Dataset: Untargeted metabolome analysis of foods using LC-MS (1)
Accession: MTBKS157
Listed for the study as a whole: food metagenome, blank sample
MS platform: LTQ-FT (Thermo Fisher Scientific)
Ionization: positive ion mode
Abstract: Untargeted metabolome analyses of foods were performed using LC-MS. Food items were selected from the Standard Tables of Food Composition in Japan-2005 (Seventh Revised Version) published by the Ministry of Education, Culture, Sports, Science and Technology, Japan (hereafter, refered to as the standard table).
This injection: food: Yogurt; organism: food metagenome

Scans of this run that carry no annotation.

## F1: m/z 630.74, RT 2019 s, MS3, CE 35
203.0542	139
316.3601	130
471.9569	107
493.4695	285
513.6229	173
525.4637	493
563.2132	417
569.4410	963
588.8629	213
592.3431	217
597.9281	240
607.5046	101
615.3023	86
621.0223	999

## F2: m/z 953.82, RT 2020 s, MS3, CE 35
510.1481	28
640.6816	73
697.1943	26
730.9717	55
779.2385	30
787.2900	242
788.7049	61
796.2514	999
798.4714	159
853.0589	95
889.3116	29
897.2305	58
930.8988	40
939.9586	62

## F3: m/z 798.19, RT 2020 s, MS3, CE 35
469.0448	30
559.2839	37
574.8904	37
609.6057	39
622.5756	32
631.2999	87
632.0928	77
640.5090	999
641.1529	459
681.0967	28
688.7839	30
697.1429	94
780.5628	56
789.4078	42

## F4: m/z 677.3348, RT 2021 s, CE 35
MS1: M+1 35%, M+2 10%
316.1649	50
413.2090	102
431.2928	71
463.2327	132
484.1526	64
485.2366	26
494.2219	101
502.3440	146
512.2092	682
530.2762	999
641.3578	38
659.3366	194

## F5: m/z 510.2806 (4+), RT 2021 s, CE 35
501.7651	25
598.6984	79
627.0344	21
630.3356	111
630.9501	47
635.8537	47
636.4702	999
638.1762	23
796.0788	35
796.6971	50
1982.6625	21
1985.5111	23

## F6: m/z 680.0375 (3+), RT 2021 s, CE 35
627.0198	146
630.4838	388
636.4313	544
668.8950	135
796.2485	499
798.2745	806
853.5928	213
854.4692	123
862.2849	325
888.2400	169
897.3039	454
898.2241	171
953.9086	999
954.6800	281

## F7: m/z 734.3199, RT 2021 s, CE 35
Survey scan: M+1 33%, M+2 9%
245.0268	79
374.0154	55
456.2701	64
457.2405	207
474.2498	60
568.3845	114
585.4375	203
586.2293	321
603.2795	391
698.3460	80
699.3073	73
706.1881	57
716.4163	999
717.2902	60

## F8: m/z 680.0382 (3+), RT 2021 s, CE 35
532.3091	134
626.8433	149
630.3065	361
636.2669	490
796.2421	604
798.1893	722
852.8338	141
853.5035	200
862.3345	341
888.2664	142
897.3133	382
953.7796	999
1944.6422	125
1983.3365	157

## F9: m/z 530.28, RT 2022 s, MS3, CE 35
296.0630	24
316.2966	36
330.1613	48
413.0265	101
429.2169	40
431.2759	34
468.3368	23
484.1700	90
485.3896	27
494.2142	103
502.3239	121
512.2469	999

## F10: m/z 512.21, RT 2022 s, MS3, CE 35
298.2596	49
330.2642	50
381.0456	32
395.1882	231
396.0444	33
397.3887	32
413.1531	722
440.2357	37
466.3197	188
467.1231	77
468.3555	58
476.3060	68
484.2516	463
494.3331	999

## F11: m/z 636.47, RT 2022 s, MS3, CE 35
202.9207	327
271.1164	126
316.2043	590
525.2570	243
531.1049	999
531.7620	649
563.5416	93
568.9337	937
592.4405	223
598.7375	146
615.5596	154
621.4870	163
624.1763	411
627.0978	784

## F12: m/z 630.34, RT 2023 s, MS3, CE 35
195.2803	65
317.4072	82
413.9388	107
525.1880	291
531.4833	181
561.0566	149
569.4256	521
587.3100	82
588.2385	95
592.5953	271
593.2496	162
614.8651	208
618.5827	199
620.9768	999
